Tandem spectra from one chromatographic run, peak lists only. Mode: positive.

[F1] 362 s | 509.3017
509.3000:100 507.2933:10 133.0858:6 507.7791:5 287.0726:5 277.2140:4 295.2246:4 123.1144:4 375.1992:4

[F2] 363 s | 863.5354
863.5317:100 860.5056:14 861.5149:9 323.2586:9 643.9897:6

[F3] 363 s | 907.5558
907.5615:100 904.5251:17 905.5438:11 323.2561:7

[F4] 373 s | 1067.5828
1067.5818:100 602.3586:20 302.1767:11 766.4214:10 748.4058:9 449.2072:7 603.3672:7 466.2318:6 154.1578:5 749.4118:4 226.9522:4 448.2188:4 467.2356:4 303.1753:4

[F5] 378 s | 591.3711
591.3704:100 89.0592:3 589.3546:2 128.9515:2

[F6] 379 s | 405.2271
217.0601:100 171.0991:78 275.1020:49 293.1098:30 160.0377:27 137.1337:23 405.2291:22 347.1940:19 172.1028:14 122.0607:14 163.0118:8 148.0385:8 145.0013:7 105.0330:7

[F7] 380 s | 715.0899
715.0895:100 712.7485:11 671.0632:10 670.7333:8 307.2628:7 133.0847:6 713.4250:5 711.4220:5 713.0765:5 712.4381:4 308.2704:4 89.0582:4 333.2824:3 147.1130:3

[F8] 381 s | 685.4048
685.4022:100 307.2621:15 133.0854:9 89.0618:6 481.2607:6 683.3936:5 682.4087:5 641.3779:5 177.1109:4 642.0437:4 349.1829:4 683.7338:3 625.3368:3 525.2881:3

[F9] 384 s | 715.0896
715.0883:100 307.2607:13 670.7255:8 671.0660:7 89.0597:6 525.2894:5 712.7466:5 133.0866:5 671.3987:4 671.7267:4 713.4204:4 95.0836:3 569.3210:3 713.0800:3

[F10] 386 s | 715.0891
715.0886:100 307.2605:17 670.7307:5 216.9216:5 713.4214:4 671.0638:4 695.9136:4 133.0842:4 437.2294:4 696.4062:4

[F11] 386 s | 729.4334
729.4327:100 133.0859:7 727.7459:7 89.0595:7 685.4042:5 685.7467:5 686.0667:5 727.4231:4 307.2611:4 726.4178:4 177.1154:3

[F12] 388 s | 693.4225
693.4207:100 690.4083:15 307.2629:13 690.0804:5 690.7443:5 308.2657:3 691.0855:3 226.9511:3 133.0844:3 691.4294:3 646.0441:2 646.7230:2 309.2746:2 657.3638:2

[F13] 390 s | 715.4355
715.4337:100 307.2632:12 133.0849:4 308.2663:3 89.0592:2 690.4088:2 690.0740:2 712.4268:2 712.9266:2 690.7407:2 177.1121:1 95.0847:1 713.4304:1 649.3936:1

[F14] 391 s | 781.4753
781.4728:100 307.2625:11 133.0852:3 308.2684:2 778.4619:2 177.1117:2 715.4354:1 778.9681:1 89.0597:1 715.9327:1 779.4647:1 778.1260:1 716.4343:1

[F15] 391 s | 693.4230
693.4203:100 690.4099:17 307.2631:15 690.0736:10 690.7437:8 691.0765:5 133.0852:4 308.2670:3 89.0590:3 691.4136:2 646.3845:2 675.3973:2 646.0511:2 690.9122:2

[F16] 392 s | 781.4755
781.4734:100 307.2633:11 133.0852:4 308.2678:3 778.4661:2 89.0596:2 715.4344:2 778.9692:2 177.1110:2 715.9368:2 778.1293:1 779.4667:1 779.1292:1 716.4340:1

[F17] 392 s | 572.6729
572.6720:100 307.2639:13 133.0868:6 89.0593:5 570.6669:4 571.0004:3 525.2888:3 481.2588:3 308.2708:3 306.2132:2 569.3220:2 437.2336:2 177.1136:2 261.1331:2

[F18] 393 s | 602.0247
602.0225:100 307.2640:11 133.0870:5 600.3511:4 89.0591:4 600.0182:3 308.2649:3 569.3129:2 284.1981:2 123.1177:2 558.3394:2 525.2876:2 558.0040:1 481.2664:1

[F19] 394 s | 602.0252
602.0223:100 307.2633:12 133.0855:8 557.9968:4 89.0604:4 600.3510:3 600.0189:3 177.1104:3 308.2714:3 437.2344:3 306.2121:3 558.3256:2 200.9521:2 493.2637:2

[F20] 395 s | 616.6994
616.6963:100 540.0084:62 558.0172:17 413.9780:15 455.9872:12 477.9892:11 475.9973:11 393.9727:10 415.9754:9 307.2651:9 133.0853:7 351.9612:7 613.3518:6 614.3539:5

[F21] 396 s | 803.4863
803.4873:100 737.4604:6 307.2631:6 213.1859:6 133.0849:5 308.2671:3 800.4714:2 177.1096:2 801.4879:2 801.9814:2 262.9275:2 200.9514:2 738.4482:1 326.9011:1

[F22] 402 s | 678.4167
678.4156:100 307.2626:6 612.8755:1 133.0859:1 675.4038:1 612.3766:1 308.2646:1 675.9078:1 621.8684:1 309.2736:1 621.3620:1 200.9513:1

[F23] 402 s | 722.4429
722.4417:100 656.4047:11 656.9060:7 343.2220:7 307.2633:5 657.4089:4 719.4247:2 133.0852:2 308.2650:1 344.2228:1 657.9009:1 634.3889:1 144.0757:1 89.0578:1

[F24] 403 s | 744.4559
744.4532:100 678.4157:17 307.2616:8 678.9191:7 343.2231:7 679.4097:5 568.3448:4 590.3611:3 133.0844:3 568.8459:2 308.2670:2 742.9459:2 128.9541:2

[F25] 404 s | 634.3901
634.3895:100 307.2631:7 568.3481:3 133.0853:2 308.2667:2 89.0604:1 177.1104:1 568.8502:1 577.3334:1 631.8820:1 631.3764:1 632.3782:1 245.2256:1 436.2158:1

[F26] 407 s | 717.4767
717.4760:100 307.2638:1 715.4472:1 603.3676:1 714.4460:1

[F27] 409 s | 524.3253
524.3253:100 382.2333:14 506.3241:7 307.2648:6 507.3267:5 95.0853:3 469.1209:3 227.2039:3 133.0851:2 383.2379:2 522.8054:2 308.2661:2

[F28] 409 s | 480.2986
480.2975:100 307.2668:11 245.2250:4 227.1982:3

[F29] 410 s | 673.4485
673.4481:100 227.2012:4 228.2033:1 671.0634:1 670.4056:1 671.4174:1

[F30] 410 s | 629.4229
629.4207:100 227.2004:13 228.2044:2 133.0863:1 627.3632:1 626.3844:1 563.3345:1 89.0584:1 177.1113:1

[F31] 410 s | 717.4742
717.4753:100 651.3940:2 651.8941:1 715.0846:1 227.1957:1 714.4246:1

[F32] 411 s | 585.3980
227.2007:100 133.0865:12 228.2035:10 89.0587:8

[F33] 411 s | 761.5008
761.5038:100 140.0682:2 226.9455:2 695.4147:1 629.3825:1 758.4398:1 758.4793:1 216.9241:1

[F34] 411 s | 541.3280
541.3271:100 227.2009:13 228.2046:2 133.0861:1

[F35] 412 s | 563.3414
563.3402:100 227.2008:11 228.2038:2 497.3000:1 497.8045:1

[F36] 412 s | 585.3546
585.3538:100 519.3146:10 227.2007:8 519.8163:6 475.2892:5 520.3174:3 475.7928:3 228.2042:2 497.2996:2 497.8011:1 582.8492:1 527.3022:1 183.1726:1

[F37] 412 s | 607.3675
607.3676:100 497.3012:25 541.3303:24 541.8306:14 497.8020:12 519.3164:9 475.2904:7 227.2004:6 475.7926:5 498.3147:4 505.7880:4 307.2638:3 519.8223:3 483.2680:3

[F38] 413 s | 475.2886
475.2879:100 227.2009:32 228.2037:5 89.0601:2 133.0847:1 472.2802:1

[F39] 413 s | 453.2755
453.2750:100 227.2008:61 228.2040:11 89.0596:3 450.7692:2 450.2661:2 133.0863:2

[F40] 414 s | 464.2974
227.2007:100 228.2040:18 333.1884:4 89.0597:4

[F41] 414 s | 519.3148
519.3145:100 227.2008:21 228.2055:3 453.2766:3 409.7511:2 517.3199:2 333.1852:1 454.2780:1 516.8032:1 155.0731:1 233.0734:1 453.7706:1

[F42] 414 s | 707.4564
707.4573:100 707.8120:2 707.9049:1

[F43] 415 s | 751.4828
751.4833:100 751.8498:1 751.9442:1

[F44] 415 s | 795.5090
795.5088:100

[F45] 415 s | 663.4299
663.4310:100 463.2519:1

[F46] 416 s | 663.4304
663.4314:100 463.2537:1

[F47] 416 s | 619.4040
619.4050:100 419.2267:1

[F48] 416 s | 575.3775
575.3787:100 375.2000:1

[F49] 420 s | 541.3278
541.3261:100 227.2010:5 200.9541:5 531.3597:4 481.2578:4 393.2029:3 525.2917:3 437.2317:3 539.3567:3 539.3045:2 90.9768:2

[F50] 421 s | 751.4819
751.4816:100 715.9237:2 158.9647:1 749.4783:1 325.2696:1 323.2570:1 342.2166:1 748.4125:1 128.9531:1 226.9504:1

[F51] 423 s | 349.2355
349.2341:100 164.9199:3 80.9481:3

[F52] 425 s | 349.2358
349.2358:100 349.1827:35

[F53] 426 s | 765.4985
765.4973:100 226.9485:3 763.4459:2 437.1937:2 307.2638:2 158.9663:1 763.8039:1 264.9225:1

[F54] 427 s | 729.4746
729.4744:100 727.4274:3 227.2003:3 727.9386:2 128.9541:2 177.1151:2 709.0925:2 727.3692:2 727.7656:1

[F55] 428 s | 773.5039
773.5023:100 771.9638:6 771.4523:6 226.9507:6 227.1996:5 158.9629:5 753.4428:3 200.9498:3 707.4669:2 668.3666:2 708.4626:2

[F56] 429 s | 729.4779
729.4759:100 727.9282:9 727.4286:6 709.0895:5 709.4240:3 227.1979:3 262.9199:3 264.9288:3 140.0670:3 663.4382:3

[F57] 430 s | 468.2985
468.2986:100 89.0634:3 173.1332:2 465.2842:2 133.0847:2 128.9510:2

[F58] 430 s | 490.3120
490.3112:100 487.3240:16 488.3349:7 158.9666:4 265.0831:4 105.0303:4 161.1295:3 303.2304:3 105.0697:2 90.9764:2 251.0617:2

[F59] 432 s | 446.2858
446.2842:100 443.3277:14 444.3055:7

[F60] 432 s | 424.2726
424.2722:100

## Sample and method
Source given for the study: Marine Sediment
Mass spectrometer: impact
Sample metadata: material: marine reef sediment; method: C18 RP-UHPLC, positive mode, Bruker maXis Impact; extract: 50% methanol
Study: SEED Sediment Samples Dec 2018
